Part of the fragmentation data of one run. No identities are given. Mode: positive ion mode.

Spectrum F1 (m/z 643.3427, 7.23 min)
1. 116.0698 | 31
2. 129.1003 | 65
3. 130.0639 | 76
4. 144.0634 | 25
5. 159.0922 | 87
6. 173.1268 | 27
7. 174.0547 | 25
8. 187.0856 | 29
9. 257.1967 | 24
10. 296.1229 | 29
11. 312.1341 | 88
12. 326.2420 | 35
13. 333.0748 | 22
14. 367.1355 | 29
15. 395.1710 | 31
16. 413.1809 | 100
17. 431.1929 | 19
18. 494.2401 | 26
19. 512.2517 | 57
20. 513.2546 | 28
21. 554.9302 | 21
22. 643.3456 | 20

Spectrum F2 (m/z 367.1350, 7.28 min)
1. 114.0898 | 2
2. 118.0636 | 3
3. 129.1009 | 7
4. 130.0651 | 1
5. 142.0847 | 1
6. 144.0434 | 1
7. 150.1291 | 2
8. 155.0691 | 1
9. 156.0724 | 1
10. 157.0752 | 2
11. 158.0588 | 1
12. 175.0870 | 1
13. 185.1649 | 3
14. 195.0625 | 23
15. 196.0658 | 2
16. 196.1337 | 3
17. 213.1593 | 1
18. 257.1971 | 1
19. 281.0994 | 32
20. 282.1033 | 3
21. 326.2439 | 2
22. 367.1364 | 100

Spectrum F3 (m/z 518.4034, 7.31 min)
1. 100.1101 | 8
2. 114.0900 | 9
3. 129.1008 | 3
4. 142.0848 | 26
5. 143.0884 | 3
6. 156.1009 | 5
7. 185.1652 | 10
8. 196.1317 | 3
9. 213.1594 | 23
10. 227.1756 | 5
11. 255.1709 | 5
12. 269.1856 | 3
13. 326.2436 | 100
14. 327.2468 | 17
15. 340.2596 | 24
16. 341.2647 | 6
17. 354.2757 | 5
18. 412.3279 | 5
19. 439.3273 | 7
20. 453.3440 | 9
21. 467.3596 | 6
22. 518.4020 | 6

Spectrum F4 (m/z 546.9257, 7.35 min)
1. 129.1007 | 7
2. 142.0849 | 35
3. 185.1644 | 9
4. 196.1339 | 9
5. 202.1908 | 22
6. 213.1597 | 21
7. 227.1756 | 12
8. 276.7086 | 9
9. 326.2437 | 100
10. 327.2456 | 18
11. 340.2587 | 31
12. 341.2625 | 8
13. 389.7936 | 20
14. 390.2973 | 10
15. 439.3271 | 21
16. 446.3353 | 48
17. 446.8378 | 33
18. 447.3420 | 7
19. 453.3404 | 15
20. 502.8768 | 15
21. 503.3791 | 8
22. 546.9248 | 6

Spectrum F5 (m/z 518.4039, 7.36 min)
1. 114.0898 | 11
2. 116.0690 | 10
3. 129.1012 | 7
4. 142.0855 | 27
5. 159.0923 | 4
6. 174.0546 | 5
7. 185.1651 | 9
8. 213.1592 | 23
9. 227.1745 | 11
10. 255.1707 | 5
11. 267.1706 | 6
12. 269.1852 | 4
13. 326.2437 | 100
14. 327.2460 | 16
15. 340.2592 | 39
16. 341.2617 | 7
17. 354.2758 | 6
18. 439.3278 | 8
19. 453.3434 | 9
20. 454.3479 | 4
21. 467.3586 | 6
22. 518.4058 | 9

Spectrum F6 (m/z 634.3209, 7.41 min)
1. 116.0696 | 5
2. 129.1004 | 4
3. 132.0789 | 3
4. 141.1015 | 3
5. 159.0915 | 100
6. 160.0946 | 11
7. 187.0870 | 2
8. 192.1014 | 3
9. 202.0854 | 6
10. 220.0961 | 3
11. 257.1971 | 2
12. 272.1767 | 5
13. 285.1228 | 9
14. 287.1765 | 2
15. 300.1709 | 11
16. 301.1758 | 2
17. 302.1498 | 6
18. 315.1699 | 24
19. 316.1737 | 4
20. 333.1808 | 10
21. 519.2610 | 8
22. 520.2636 | 3

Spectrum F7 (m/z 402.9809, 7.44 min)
1. 129.1010 | 50
2. 213.1585 | 8
3. 220.1673 | 39
4. 251.1734 | 13
5. 276.7102 | 45
6. 277.2097 | 10
7. 312.2900 | 9
8. 326.2425 | 28
9. 333.2499 | 31
10. 333.7538 | 9
11. 340.2606 | 9
12. 369.9526 | 15
13. 370.2896 | 19
14. 378.9634 | 8
15. 385.2928 | 17
16. 385.7970 | 12
17. 396.9760 | 18
18. 397.3106 | 14
19. 400.2977 | 8
20. 400.9619 | 10
21. 401.2951 | 9
22. 402.9799 | 100

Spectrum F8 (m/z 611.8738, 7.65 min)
1. 129.1008 | 9
2. 133.0859 | 8
3. 142.0859 | 18
4. 151.0838 | 8
5. 159.0918 | 33
6. 196.1339 | 8
7. 202.0864 | 8
8. 225.1700 | 8
9. 227.1770 | 11
10. 258.1435 | 12
11. 285.1231 | 14
12. 300.1714 | 12
13. 302.1502 | 29
14. 315.1700 | 100
15. 326.2439 | 61
16. 327.2463 | 14
17. 340.2570 | 11
18. 371.2278 | 10
19. 439.3264 | 22
20. 501.2467 | 37
21. 552.4109 | 11
22. 611.8750 | 65

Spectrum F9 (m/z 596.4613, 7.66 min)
1. 114.0897 | 15
2. 116.0688 | 22
3. 129.1014 | 26
4. 133.0855 | 22
5. 142.0858 | 42
6. 202.1915 | 19
7. 213.1603 | 16
8. 227.1765 | 17
9. 229.1548 | 11
10. 285.1216 | 16
11. 302.1493 | 38
12. 326.2431 | 100
13. 327.2460 | 22
14. 340.2594 | 24
15. 439.3286 | 34
16. 440.3297 | 17
17. 495.8685 | 26
18. 552.4149 | 27
19. 592.3005 | 46
20. 593.3040 | 37
21. 593.5262 | 12
22. 594.9301 | 53

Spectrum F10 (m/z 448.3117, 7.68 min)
1. 129.1010 | 21
2. 249.0915 | 7
3. 251.1751 | 11
4. 310.2733 | 11
5. 312.2891 | 9
6. 326.2429 | 34
7. 326.7472 | 8
8. 382.7853 | 13
9. 383.2880 | 11
10. 431.9544 | 10
11. 436.9715 | 7
12. 440.3140 | 7
13. 441.3094 | 7
14. 441.9710 | 15
15. 442.3115 | 19
16. 442.9804 | 10
17. 444.3120 | 11
18. 444.9758 | 8
19. 445.3104 | 11
20. 445.9848 | 17
21. 446.3114 | 28
22. 448.3116 | 100

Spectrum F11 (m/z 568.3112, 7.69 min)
1. 114.0537 | 7
2. 116.0691 | 27
3. 130.0639 | 8
4. 144.0797 | 7
5. 154.0858 | 9
6. 159.0917 | 43
7. 170.0601 | 13
8. 239.1752 | 55
9. 240.1781 | 8
10. 257.1287 | 11
11. 267.1702 | 45
12. 268.1732 | 7
13. 269.1501 | 33
14. 285.1232 | 100
15. 286.1267 | 18
16. 300.1711 | 11
17. 302.1502 | 82
18. 303.1532 | 15
19. 326.2427 | 7
20. 425.2538 | 8
21. 453.2496 | 15
22. 568.3141 | 11

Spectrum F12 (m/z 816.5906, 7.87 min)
1. 142.0852 | 4
2. 185.1643 | 5
3. 196.1325 | 18
4. 199.1799 | 3
5. 210.1485 | 3
6. 213.1595 | 12
7. 214.1620 | 2
8. 227.1750 | 10
9. 326.2433 | 100
10. 327.2466 | 18
11. 340.2591 | 57
12. 341.2627 | 10
13. 439.3274 | 47
14. 440.3315 | 11
15. 453.3429 | 27
16. 454.3470 | 6
17. 552.4109 | 17
18. 553.4143 | 6
19. 566.4268 | 12
20. 567.4301 | 3
21. 679.5107 | 11
22. 680.5157 | 3

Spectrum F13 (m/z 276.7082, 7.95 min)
1. 100.0741 | 5
2. 114.0900 | 50
3. 129.1010 | 5
4. 142.0864 | 11
5. 150.1286 | 100
6. 151.0853 | 3
7. 154.1201 | 3
8. 164.1270 | 5
9. 182.1170 | 11
10. 185.1644 | 50
11. 186.1684 | 9
12. 191.0831 | 6
13. 192.0939 | 21
14. 196.1330 | 29
15. 203.0852 | 8
16. 204.0936 | 4
17. 205.1008 | 16
18. 213.1592 | 47
19. 214.1622 | 6
20. 220.0877 | 63
21. 220.1679 | 12
22. 235.1109 | 7

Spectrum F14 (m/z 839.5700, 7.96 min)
1. 142.0852 | 4
2. 185.1649 | 3
3. 196.1330 | 13
4. 197.1368 | 2
5. 213.1592 | 11
6. 227.1749 | 3
7. 312.2284 | 2
8. 326.2435 | 100
9. 327.2458 | 16
10. 328.2496 | 3
11. 340.2591 | 2
12. 439.3271 | 50
13. 440.3304 | 10
14. 441.3326 | 1
15. 552.4121 | 22
16. 553.4146 | 8
17. 554.4170 | 1
18. 665.4961 | 12
19. 666.4982 | 5

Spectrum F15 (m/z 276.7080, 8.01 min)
1. 104.0489 | 6
2. 105.0317 | 7
3. 114.0899 | 9
4. 117.0680 | 6
5. 129.1020 | 7
6. 139.0863 | 9
7. 142.0860 | 6
8. 150.1282 | 35
9. 164.1267 | 7
10. 174.0549 | 19
11. 185.1645 | 14
12. 189.0784 | 25
13. 192.0931 | 27
14. 196.1330 | 8
15. 203.0856 | 11
16. 205.1011 | 16
17. 213.1584 | 14
18. 220.0881 | 100
19. 220.1122 | 30
20. 220.1673 | 6
21. 235.1113 | 21
22. 248.1063 | 66

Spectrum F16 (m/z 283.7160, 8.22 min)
1. 100.1101 | 46
2. 114.0892 | 16
3. 142.0855 | 8
4. 157.1370 | 22
5. 171.1354 | 4
6. 185.1645 | 9
7. 191.0860 | 5
8. 192.0928 | 36
9. 193.0969 | 6
10. 196.1326 | 9
11. 199.1804 | 10
12. 203.0847 | 19
13. 204.0927 | 6
14. 205.1005 | 16
15. 210.1500 | 5
16. 213.1600 | 8
17. 220.0881 | 100
18. 221.0915 | 17
19. 227.1746 | 10
20. 235.1110 | 20
21. 240.2321 | 13
22. 263.1055 | 5

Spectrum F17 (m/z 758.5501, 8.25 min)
1. 102.0655 | 2
2. 103.0730 | 2
3. 133.0839 | 10
4. 142.0855 | 6
5. 146.0930 | 2
6. 157.1329 | 4
7. 177.1125 | 6
8. 185.1291 | 11
9. 196.1326 | 17
10. 197.1357 | 3
11. 227.1747 | 4
12. 298.2123 | 100
13. 299.2147 | 20
14. 300.2177 | 2
15. 340.2570 | 2
16. 411.2962 | 64
17. 412.2995 | 14
18. 413.2992 | 2
19. 524.3797 | 24
20. 525.3833 | 8
21. 637.4637 | 7
22. 638.4697 | 2

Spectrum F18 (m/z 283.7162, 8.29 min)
1. 100.1103 | 91
2. 101.1134 | 7
3. 105.0312 | 6
4. 114.0899 | 22
5. 142.0852 | 5
6. 150.1290 | 27
7. 157.1370 | 16
8. 185.1649 | 18
9. 191.0831 | 5
10. 192.0926 | 45
11. 196.1345 | 6
12. 199.1801 | 8
13. 203.0856 | 16
14. 204.0924 | 6
15. 205.1006 | 26
16. 206.1045 | 7
17. 210.1490 | 9
18. 213.1599 | 16
19. 220.0884 | 100
20. 221.0925 | 22
21. 227.1756 | 10
22. 235.1115 | 17

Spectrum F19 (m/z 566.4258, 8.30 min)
1. 102.0661 | 22
2. 109.0735 | 9
3. 124.0799 | 19
4. 129.1006 | 21
5. 131.0890 | 12
6. 133.0844 | 35
7. 142.0850 | 19
8. 146.0929 | 11
9. 177.1123 | 15
10. 185.1655 | 12
11. 196.1330 | 33
12. 210.1487 | 73
13. 211.1534 | 11
14. 213.1598 | 30
15. 227.1758 | 11
16. 326.2439 | 100
17. 327.2474 | 26
18. 340.2599 | 33
19. 341.2628 | 9
20. 453.3428 | 32
21. 454.3447 | 14
22. 566.4281 | 67

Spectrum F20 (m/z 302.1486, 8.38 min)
1. 109.0996 | 5
2. 128.0486 | 3
3. 129.1024 | 4
4. 151.0857 | 8
5. 159.0921 | 5
6. 172.0216 | 9
7. 188.0159 | 4
8. 192.0932 | 6
9. 200.0169 | 7
10. 207.1485 | 7
11. 220.0885 | 7
12. 226.0203 | 5
13. 227.0272 | 4
14. 235.1131 | 4
15. 240.0344 | 32
16. 241.0423 | 12
17. 242.0304 | 3
18. 253.0429 | 51
19. 254.0507 | 53
20. 255.0510 | 7
21. 283.0901 | 100
22. 284.0917 | 20

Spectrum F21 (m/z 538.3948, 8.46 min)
1. 102.0657 | 34
2. 115.0524 | 29
3. 116.0681 | 37
4. 129.1007 | 47
5. 133.0847 | 54
6. 143.0477 | 100
7. 144.0514 | 29
8. 189.0547 | 58
9. 193.1009 | 53
10. 205.1001 | 65
11. 206.1051 | 49
12. 221.0958 | 73
13. 222.0993 | 63
14. 229.1543 | 34
15. 249.0908 | 27
16. 267.1017 | 36
17. 268.1045 | 39
18. 287.1762 | 33
19. 452.9853 | 35
20. 453.3178 | 36
21. 502.3269 | 27
22. 509.3334 | 31

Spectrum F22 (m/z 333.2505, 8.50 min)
1. 114.0896 | 24
2. 129.1012 | 3
3. 142.0851 | 25
4. 150.1283 | 25
5. 164.1267 | 4
6. 185.1645 | 16
7. 196.1329 | 27
8. 197.1365 | 3
9. 206.1695 | 3
10. 213.1599 | 25
11. 214.1632 | 4
12. 220.1674 | 90
13. 221.1706 | 4
14. 227.1749 | 3
15. 255.1703 | 4
16. 276.7093 | 51
17. 277.2112 | 16
18. 277.7111 | 2
19. 326.2432 | 100
20. 327.2455 | 14
21. 328.2491 | 2
22. 333.2495 | 4

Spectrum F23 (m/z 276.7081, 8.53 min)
1. 109.0990 | 4
2. 114.0894 | 23
3. 116.1063 | 6
4. 129.0716 | 6
5. 142.0846 | 15
6. 144.0804 | 5
7. 150.1284 | 61
8. 151.0856 | 10
9. 179.0765 | 4
10. 182.1143 | 6
11. 185.1647 | 47
12. 186.1700 | 6
13. 191.0828 | 6
14. 192.0941 | 22
15. 196.1327 | 22
16. 203.0857 | 12
17. 205.0994 | 18
18. 213.1600 | 35
19. 220.0881 | 100
20. 220.1653 | 9
21. 231.0801 | 6
22. 235.1119 | 19

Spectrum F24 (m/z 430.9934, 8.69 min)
1. 119.0836 | 13
2. 129.1013 | 17
3. 358.9448 | 12
4. 364.9488 | 44
5. 365.2827 | 16
6. 376.7769 | 21
7. 377.2811 | 11
8. 409.6599 | 16
9. 409.9937 | 15
10. 415.6650 | 89
11. 415.9989 | 100
12. 416.3336 | 35
13. 416.6688 | 17
14. 419.6640 | 22
15. 419.9993 | 14
16. 420.3345 | 11
17. 424.3398 | 9
18. 424.6728 | 9
19. 426.9936 | 81
20. 427.3289 | 68
21. 427.6629 | 30
22. 427.9943 | 12

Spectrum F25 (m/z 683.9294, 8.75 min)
1. 129.1007 | 24
2. 133.0847 | 49
3. 201.1229 | 36
4. 227.1747 | 44
5. 329.1823 | 25
6. 340.2595 | 89
7. 342.2385 | 34
8. 343.1975 | 66
9. 363.0619 | 33
10. 370.2333 | 100
11. 371.2370 | 24
12. 384.2497 | 33
13. 453.3425 | 56
14. 456.2810 | 28
15. 470.9976 | 29
16. 471.3357 | 24
17. 483.3170 | 80
18. 497.3329 | 40
19. 596.4020 | 24
20. 680.8624 | 63
21. 681.3657 | 36
22. 681.8629 | 36

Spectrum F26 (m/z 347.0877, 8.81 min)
1. 95.0483 | 26
2. 95.0840 | 18
3. 100.1094 | 61
4. 102.0905 | 47
5. 114.0911 | 67
6. 115.0523 | 45
7. 116.0580 | 33
8. 129.1014 | 100
9. 130.1027 | 22
10. 142.0854 | 24
11. 191.0855 | 31
12. 192.0887 | 44
13. 199.1810 | 25
14. 203.0848 | 53
15. 204.0904 | 57
16. 205.0927 | 28
17. 219.0815 | 27
18. 220.0830 | 58
19. 227.1739 | 51
20. 243.0918 | 26
21. 248.0779 | 17
22. 257.1985 | 32

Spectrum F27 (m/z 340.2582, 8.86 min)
1. 100.1101 | 74
2. 101.1139 | 6
3. 114.0904 | 19
4. 129.1020 | 5
5. 142.0852 | 25
6. 150.1283 | 19
7. 157.1364 | 14
8. 185.1653 | 13
9. 196.1335 | 15
10. 199.1799 | 8
11. 210.1483 | 18
12. 213.1596 | 23
13. 219.0806 | 6
14. 220.1671 | 11
15. 227.1750 | 100
16. 228.1788 | 5
17. 265.0864 | 6
18. 283.7164 | 60
19. 284.2192 | 18
20. 326.2434 | 56
21. 327.2461 | 11
22. 340.2593 | 58

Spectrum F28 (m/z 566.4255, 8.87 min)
1. 100.1105 | 13
2. 102.0654 | 16
3. 119.0841 | 18
4. 133.0848 | 34
5. 142.0850 | 22
6. 147.1003 | 12
7. 177.1123 | 12
8. 185.1644 | 16
9. 196.1321 | 46
10. 210.1486 | 86
11. 211.1519 | 12
12. 213.1590 | 22
13. 227.1755 | 20
14. 283.7171 | 12
15. 326.2428 | 100
16. 327.2465 | 18
17. 340.2595 | 58
18. 341.2621 | 12
19. 437.1935 | 24
20. 439.3277 | 15
21. 453.3431 | 38
22. 566.4272 | 68

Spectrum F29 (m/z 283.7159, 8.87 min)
1. 100.1102 | 8
2. 107.0842 | 3
3. 115.0521 | 2
4. 135.0804 | 6
5. 150.1283 | 3
6. 182.1171 | 2
7. 185.1636 | 3
8. 190.0759 | 4
9. 191.0843 | 4
10. 192.0933 | 30
11. 193.0975 | 4
12. 203.0845 | 10
13. 204.0909 | 5
14. 205.1016 | 22
15. 210.1489 | 4
16. 220.0880 | 100
17. 221.0926 | 13
18. 222.0940 | 3
19. 227.1765 | 4
20. 235.1115 | 14
21. 236.1143 | 5
22. 263.1075 | 5

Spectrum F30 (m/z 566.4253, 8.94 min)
1. 102.0656 | 39
2. 109.0735 | 25
3. 119.0836 | 30
4. 124.0795 | 43
5. 129.0910 | 15
6. 131.0859 | 14
7. 133.0843 | 78
8. 142.0845 | 28
9. 146.0929 | 13
10. 147.1006 | 13
11. 177.1117 | 32
12. 191.1282 | 12
13. 196.1331 | 83
14. 210.1489 | 41
15. 227.1746 | 26
16. 326.2428 | 60
17. 340.2583 | 100
18. 341.2628 | 18
19. 437.1932 | 29
20. 439.3263 | 24
21. 453.3450 | 26
22. 566.4269 | 70

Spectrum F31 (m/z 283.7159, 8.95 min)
1. 105.0318 | 5
2. 107.0842 | 6
3. 115.0532 | 6
4. 135.0792 | 14
5. 157.1379 | 3
6. 190.0769 | 4
7. 191.0846 | 6
8. 192.0931 | 37
9. 193.0964 | 10
10. 202.0770 | 5
11. 203.0850 | 14
12. 204.0932 | 6
13. 205.1007 | 20
14. 206.1020 | 3
15. 219.0788 | 5
16. 220.0881 | 100
17. 221.0916 | 23
18. 231.0805 | 5
19. 235.1110 | 17
20. 236.1147 | 2
21. 249.0895 | 3
22. 263.1063 | 4

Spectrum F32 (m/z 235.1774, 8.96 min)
1. 96.0861 | 39
2. 99.0777 | 28
3. 103.0522 | 23
4. 105.0441 | 30
5. 105.0691 | 100
6. 106.0632 | 25
7. 109.9860 | 21
8. 115.0515 | 29
9. 117.0708 | 28
10. 128.0611 | 44
11. 135.0808 | 27
12. 135.9439 | 21
13. 139.0848 | 72
14. 140.0876 | 25
15. 143.0788 | 23
16. 150.1286 | 31
17. 157.0648 | 21
18. 176.0020 | 28
19. 191.0868 | 47
20. 202.0752 | 63
21. 203.0143 | 21
22. 229.0754 | 34

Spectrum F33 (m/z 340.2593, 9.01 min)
1. 100.1106 | 39
2. 114.0894 | 18
3. 129.1014 | 8
4. 142.0847 | 15
5. 150.1285 | 22
6. 164.1283 | 7
7. 185.1642 | 9
8. 196.1336 | 23
9. 210.1495 | 6
10. 213.1585 | 18
11. 214.1627 | 5
12. 219.0822 | 4
13. 220.1678 | 76
14. 227.1759 | 5
15. 276.7103 | 57
16. 277.2110 | 20
17. 277.7102 | 7
18. 326.2440 | 100
19. 327.2464 | 18
20. 337.1048 | 5
21. 337.2437 | 6
22. 340.2595 | 7

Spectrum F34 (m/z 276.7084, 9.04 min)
1. 105.0321 | 16
2. 115.0518 | 11
3. 123.1146 | 3
4. 143.0472 | 5
5. 144.0786 | 5
6. 191.0564 | 4
7. 191.0866 | 6
8. 192.0930 | 30
9. 193.1019 | 16
10. 203.0866 | 22
11. 204.0932 | 7
12. 205.1013 | 24
13. 207.1190 | 5
14. 219.0796 | 4
15. 219.1183 | 4
16. 220.0881 | 100
17. 220.1226 | 3
18. 221.0960 | 29
19. 231.0799 | 16
20. 235.1116 | 13
21. 249.0928 | 16
22. 275.0354 | 3

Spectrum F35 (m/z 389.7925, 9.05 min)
1. 100.1095 | 24
2. 114.0895 | 46
3. 122.0943 | 19
4. 129.1006 | 42
5. 142.0853 | 60
6. 151.0857 | 18
7. 185.1641 | 21
8. 196.1331 | 45
9. 213.1592 | 60
10. 220.1690 | 46
11. 235.1801 | 33
12. 276.7094 | 100
13. 277.2114 | 21
14. 283.7162 | 44
15. 284.2181 | 22
16. 326.2431 | 81
17. 333.2515 | 34
18. 333.7523 | 19
19. 340.2580 | 50
20. 378.3066 | 18
21. 387.3152 | 17
22. 387.8123 | 26

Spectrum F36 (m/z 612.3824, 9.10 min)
1. 102.0651 | 22
2. 109.0737 | 16
3. 116.0691 | 14
4. 124.0795 | 24
5. 131.0870 | 37
6. 133.0848 | 97
7. 146.0924 | 20
8. 147.1005 | 18
9. 153.1006 | 26
10. 177.1124 | 40
11. 191.1276 | 15
12. 285.1224 | 44
13. 302.1487 | 100
14. 303.1555 | 15
15. 309.2184 | 26
16. 311.1955 | 27
17. 335.1253 | 48
18. 342.2373 | 17
19. 356.2188 | 23
20. 370.2318 | 26
21. 469.3029 | 29
22. 610.3590 | 42

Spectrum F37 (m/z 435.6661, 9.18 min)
1. 119.0840 | 100
2. 120.0872 | 14
3. 129.1006 | 15
4. 135.0790 | 22
5. 281.1371 | 17
6. 376.7762 | 12
7. 414.3311 | 13
8. 414.6681 | 14
9. 415.0006 | 11
10. 415.2117 | 36
11. 416.2126 | 14
12. 420.3363 | 38
13. 420.6699 | 33
14. 421.0045 | 22
15. 424.3362 | 38
16. 424.6700 | 24
17. 425.0050 | 19
18. 429.0110 | 11
19. 431.6670 | 24
20. 432.0023 | 31
21. 432.3353 | 10
22. 435.6651 | 34

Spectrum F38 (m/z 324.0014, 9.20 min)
1. 95.0837 | 28
2. 109.1011 | 11
3. 129.1010 | 100
4. 241.1735 | 18
5. 246.8515 | 13
6. 257.1975 | 36
7. 289.2166 | 25
8. 302.9053 | 14
9. 310.2755 | 13
10. 310.9999 | 11

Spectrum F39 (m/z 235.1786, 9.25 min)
1. 96.0450 | 9
2. 105.0696 | 42
3. 111.0565 | 7
4. 114.0507 | 11
5. 115.0531 | 20
6. 118.0412 | 11
7. 121.0880 | 12
8. 135.0892 | 8
9. 139.0860 | 24
10. 144.0576 | 8
11. 146.0916 | 8
12. 148.0749 | 8
13. 165.0709 | 14
14. 190.0787 | 11
15. 191.0868 | 91
16. 192.0916 | 41
17. 202.0770 | 83
18. 203.0848 | 100
19. 204.0912 | 14
20. 219.0812 | 20
21. 220.0867 | 68
22. 232.0784 | 21

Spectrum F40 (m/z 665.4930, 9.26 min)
1. 129.1002 | 32
2. 133.0847 | 35
3. 142.0846 | 19
4. 172.1336 | 16
5. 182.1182 | 29
6. 187.1074 | 32
7. 196.1332 | 63
8. 200.1277 | 29
9. 213.1591 | 21
10. 239.1394 | 27
11. 253.1539 | 67
12. 271.1645 | 26
13. 326.2431 | 100
14. 327.2457 | 19
15. 328.2227 | 26
16. 329.1817 | 20
17. 342.2378 | 20
18. 356.2166 | 49
19. 370.2341 | 52
20. 439.3271 | 40
21. 469.3018 | 31
22. 665.4952 | 37

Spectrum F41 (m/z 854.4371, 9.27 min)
1. 133.0844 | 29
2. 134.0872 | 10
3. 196.1320 | 20
4. 213.1591 | 20
5. 220.0882 | 10
6. 281.1198 | 9
7. 326.2432 | 86
8. 327.2474 | 17
9. 340.2599 | 34
10. 341.2617 | 10
11. 437.1939 | 38
12. 438.1954 | 9
13. 439.3292 | 44
14. 440.3307 | 10
15. 453.3435 | 40
16. 454.3462 | 9
17. 552.4113 | 21
18. 566.4246 | 14
19. 689.9042 | 9
20. 741.3560 | 8
21. 852.5745 | 14
22. 854.4407 | 100

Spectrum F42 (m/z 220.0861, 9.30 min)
1. 115.0527 | 2
2. 165.0698 | 11
3. 166.0734 | 1
4. 189.0697 | 17
5. 190.0771 | 14
6. 191.0853 | 100
7. 192.0916 | 35
8. 193.0960 | 5
9. 202.0778 | 1
10. 203.0851 | 1
11. 220.0875 | 3

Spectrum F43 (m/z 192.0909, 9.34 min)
1. 115.0529 | 4
2. 139.0535 | 1
3. 152.0608 | 5
4. 163.0541 | 1
5. 164.0614 | 3
6. 165.0699 | 41
7. 166.0733 | 5
8. 176.0609 | 2
9. 178.0771 | 2
10. 188.0612 | 2
11. 189.0697 | 85
12. 190.0767 | 46
13. 192.0915 | 100

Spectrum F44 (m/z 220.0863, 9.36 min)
1. 115.0524 | 2
2. 165.0698 | 9
3. 166.0739 | 1
4. 189.0695 | 13
5. 190.0769 | 12
6. 191.0853 | 100
7. 192.0918 | 40
8. 193.0960 | 6
9. 202.0776 | 1
10. 203.0849 | 1
11. 220.0877 | 3

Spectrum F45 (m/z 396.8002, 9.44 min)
1. 100.1100 | 29
2. 114.0905 | 24
3. 129.1008 | 8
4. 142.0855 | 55
5. 143.0877 | 6
6. 154.0825 | 6
7. 185.1647 | 11
8. 196.1331 | 20
9. 210.1494 | 8
10. 213.1599 | 23
11. 220.1675 | 16
12. 227.1754 | 67
13. 228.1806 | 7
14. 255.1708 | 9
15. 283.7171 | 50
16. 284.2184 | 32
17. 287.1601 | 35
18. 326.2428 | 20
19. 340.2589 | 100
20. 340.7619 | 30
21. 341.2626 | 7
22. 396.8011 | 30

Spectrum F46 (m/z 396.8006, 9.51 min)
1. 100.1100 | 33
2. 114.0895 | 33
3. 129.1014 | 12
4. 142.0856 | 38
5. 156.0996 | 7
6. 185.1638 | 14
7. 196.1320 | 21
8. 210.1486 | 13
9. 213.1590 | 13
10. 220.1664 | 26
11. 227.1752 | 63
12. 235.1814 | 8
13. 276.7099 | 28
14. 277.2110 | 8
15. 283.7164 | 43
16. 284.2216 | 10
17. 326.2439 | 36
18. 340.2603 | 100
19. 340.7592 | 16
20. 341.2625 | 9
21. 354.2768 | 9
22. 396.8032 | 34

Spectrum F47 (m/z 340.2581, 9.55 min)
1. 95.0838 | 15
2. 109.0995 | 17
3. 119.0851 | 4
4. 129.1008 | 7
5. 130.0847 | 5
6. 132.1006 | 100
7. 133.1036 | 5
8. 137.0962 | 4
9. 142.0854 | 5
10. 156.0996 | 6
11. 175.1471 | 9
12. 193.1593 | 4
13. 205.0995 | 4
14. 220.0879 | 11
15. 220.1668 | 5
16. 276.7111 | 5
17. 278.2483 | 16
18. 282.2795 | 6
19. 296.2591 | 10
20. 324.2528 | 50
21. 325.2566 | 6
22. 326.2422 | 9

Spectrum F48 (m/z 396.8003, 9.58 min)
1. 100.1104 | 26
2. 114.0901 | 27
3. 142.0846 | 61
4. 185.1650 | 21
5. 196.1326 | 27
6. 210.1499 | 17
7. 213.1565 | 26
8. 220.1677 | 74
9. 227.1743 | 32
10. 255.1708 | 10
11. 276.7092 | 100
12. 277.2103 | 35
13. 277.7113 | 10
14. 326.2428 | 92
15. 327.2447 | 22
16. 333.2527 | 40
17. 333.7525 | 17
18. 340.2595 | 65
19. 340.7622 | 26
20. 341.2639 | 10
21. 349.2751 | 10
22. 396.8022 | 46

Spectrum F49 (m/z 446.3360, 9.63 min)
1. 95.0829 | 26
2. 114.0901 | 24
3. 129.1014 | 49
4. 142.0854 | 70
5. 185.0805 | 19
6. 185.1672 | 21
7. 196.1320 | 21
8. 213.1571 | 33
9. 220.1670 | 23
10. 227.1758 | 39
11. 276.7088 | 50
12. 283.7201 | 25
13. 326.2427 | 100
14. 327.2438 | 28
15. 340.2596 | 38
16. 433.6790 | 56
17. 434.0113 | 29
18. 434.3465 | 36
19. 439.3256 | 21
20. 444.3487 | 28
21. 444.6852 | 32
22. 446.3358 | 55

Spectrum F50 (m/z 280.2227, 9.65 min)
1. 105.0314 | 5
2. 115.0525 | 5
3. 129.0678 | 2
4. 142.0406 | 4
5. 143.0462 | 3
6. 155.0603 | 3
7. 165.0694 | 2
8. 178.0781 | 3
9. 190.0785 | 7
10. 191.0850 | 48
11. 192.0927 | 81
12. 193.0968 | 15
13. 202.0780 | 20
14. 203.0849 | 28
15. 204.0919 | 16
16. 205.1004 | 15
17. 206.1044 | 3
18. 219.0804 | 8
19. 220.0877 | 100
20. 221.0914 | 22
21. 231.0800 | 3
22. 235.1105 | 8

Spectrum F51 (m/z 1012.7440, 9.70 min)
1. 142.0844 | 5
2. 196.1326 | 14
3. 210.1474 | 3
4. 213.1596 | 10
5. 227.1765 | 5
6. 326.2435 | 100
7. 327.2469 | 23
8. 328.2464 | 2
9. 340.2597 | 13
10. 439.3276 | 59
11. 440.3294 | 17
12. 453.3448 | 8
13. 454.3470 | 4
14. 552.4105 | 47
15. 553.4132 | 15
16. 554.4122 | 4
17. 566.4275 | 4
18. 689.8958 | 3
19. 690.4031 | 2
20. 778.5765 | 5
21. 779.5754 | 3
22. 891.6628 | 6

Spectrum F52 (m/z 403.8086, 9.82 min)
1. 100.1100 | 42
2. 109.0980 | 11
3. 114.0896 | 22
4. 129.1018 | 11
5. 142.0839 | 22
6. 152.0817 | 10
7. 156.0993 | 14
8. 210.1516 | 10
9. 213.1595 | 11
10. 227.1759 | 51
11. 236.2015 | 12
12. 283.7165 | 100
13. 284.2187 | 41
14. 290.7225 | 17
15. 317.2447 | 13
16. 326.2423 | 28
17. 340.2614 | 57
18. 341.2623 | 11
19. 347.2681 | 41
20. 347.7719 | 12
21. 354.2752 | 10
22. 403.8088 | 23

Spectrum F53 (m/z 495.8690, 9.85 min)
1. 109.0728 | 21
2. 114.0901 | 32
3. 133.0850 | 19
4. 142.0844 | 100
5. 174.0547 | 36
6. 185.1668 | 23
7. 213.1598 | 29
8. 326.2430 | 45
9. 327.2416 | 22
10. 340.2588 | 22
11. 357.1426 | 21
12. 389.7943 | 23
13. 434.3115 | 21
14. 439.3261 | 43
15. 477.3524 | 24
16. 479.0169 | 23
17. 488.9152 | 22
18. 489.4238 | 24
19. 490.3260 | 21
20. 493.0168 | 35
21. 493.2248 | 27
22. 495.8697 | 53

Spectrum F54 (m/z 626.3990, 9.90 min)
1. 133.0842 | 14
2. 143.0795 | 7
3. 143.1175 | 24
4. 171.1120 | 10
5. 186.1478 | 21
6. 187.1446 | 8
7. 196.1331 | 50
8. 214.1429 | 16
9. 232.1291 | 28
10. 253.1532 | 7
11. 267.1696 | 100
12. 268.1736 | 15
13. 285.1808 | 52
14. 286.1816 | 8
15. 298.1761 | 7
16. 345.2130 | 15
17. 356.2526 | 27
18. 384.2492 | 63
19. 385.2515 | 17
20. 411.2579 | 6
21. 497.3306 | 20
22. 624.3722 | 13

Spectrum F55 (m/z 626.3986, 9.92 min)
1. 131.0876 | 11
2. 133.0852 | 28
3. 143.1162 | 17
4. 171.1126 | 11
5. 186.1476 | 14
6. 214.1437 | 28
7. 232.1299 | 21
8. 253.1553 | 11
9. 267.1710 | 91
10. 268.1714 | 15
11. 285.1813 | 36
12. 286.1837 | 24
13. 326.2431 | 14
14. 356.2537 | 39
15. 384.2499 | 100
16. 385.2547 | 25
17. 497.3327 | 60
18. 498.3348 | 12
19. 519.8302 | 36
20. 617.8986 | 12
21. 624.3512 | 43
22. 626.3976 | 13

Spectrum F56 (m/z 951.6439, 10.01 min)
1. 113.1080 | 6
2. 129.0999 | 8
3. 173.1185 | 6
4. 215.1202 | 7
5. 326.2430 | 11
6. 340.2596 | 5
7. 366.2582 | 8
8. 378.2630 | 12
9. 379.2613 | 10
10. 388.2437 | 10
11. 389.2411 | 6
12. 399.1752 | 7
13. 400.2421 | 11
14. 401.2429 | 7
15. 439.3287 | 8
16. 608.3791 | 100
17. 608.4280 | 9
18. 609.3823 | 33
19. 610.3834 | 8
20. 630.3557 | 13
21. 777.5031 | 6
22. 949.6777 | 6

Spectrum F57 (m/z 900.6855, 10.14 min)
1. 142.0861 | 4
2. 185.1621 | 4
3. 196.1334 | 16
4. 213.1605 | 10
5. 214.1634 | 4
6. 326.2426 | 100
7. 327.2459 | 17
8. 340.2538 | 3
9. 439.3269 | 54
10. 440.3315 | 9
11. 552.4141 | 17
12. 553.4168 | 7
13. 659.0065 | 3
14. 665.4966 | 7
15. 666.4940 | 3
16. 668.8493 | 3
17. 696.9055 | 6
18. 697.4099 | 9
19. 697.9084 | 4
20. 701.8940 | 5
21. 702.3956 | 4
22. 703.3451 | 3

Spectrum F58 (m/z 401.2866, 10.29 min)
1. 95.0828 | 2
2. 100.1124 | 2
3. 105.0673 | 2
4. 111.0644 | 2
5. 114.0881 | 3
6. 124.0358 | 2
7. 142.0897 | 2
8. 147.1151 | 2
9. 176.0642 | 2
10. 205.1344 | 2
11. 232.0721 | 2
12. 239.2109 | 2
13. 239.2351 | 3
14. 280.1434 | 2
15. 296.2940 | 100
16. 296.7241 | 2
17. 297.2971 | 25
18. 324.8975 | 2
19. 367.9454 | 2
20. 385.2906 | 2
21. 399.2986 | 2
22. 401.2880 | 32

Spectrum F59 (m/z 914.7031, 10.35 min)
1. 142.0850 | 3
2. 196.1324 | 6
3. 210.1467 | 6
4. 213.1598 | 5
5. 227.1750 | 8
6. 255.1720 | 3
7. 326.2437 | 74
8. 327.2464 | 11
9. 340.2593 | 100
10. 341.2602 | 12
11. 342.2565 | 4
12. 371.1647 | 3
13. 439.3299 | 18
14. 440.3312 | 5
15. 453.3425 | 65
16. 453.4276 | 3
17. 454.3481 | 17
18. 467.2082 | 3
19. 566.4261 | 31
20. 567.4310 | 11
21. 679.5074 | 10
22. 680.5097 | 9

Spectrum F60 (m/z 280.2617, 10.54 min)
1. 95.0839 | 28
2. 96.0862 | 5
3. 109.0991 | 15
4. 115.0527 | 7
5. 123.1161 | 5
6. 142.0402 | 5
7. 149.0228 | 14
8. 155.0593 | 5
9. 191.0851 | 55
10. 192.0925 | 89
11. 193.0959 | 16
12. 202.0774 | 19
13. 203.0844 | 34
14. 204.0914 | 16
15. 205.1003 | 13
16. 219.0793 | 9
17. 220.0875 | 100
18. 221.0917 | 17
19. 235.1122 | 9
20. 238.2528 | 33
21. 239.2553 | 7
22. 280.2617 | 6

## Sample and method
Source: Xenorhabdus
Acquired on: impact
Preparation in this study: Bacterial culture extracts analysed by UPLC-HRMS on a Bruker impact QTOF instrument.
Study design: UPLC-HRMS screen of 30 entomopathogenic bacterial strains of the genera Xenorhabdus and Photorhabdus. Culture extracts of each strain were measured alongside blanks and medium controls to compare their metabolite profiles.
Study: Xenorhabdus Photorhabdus GoetheUni
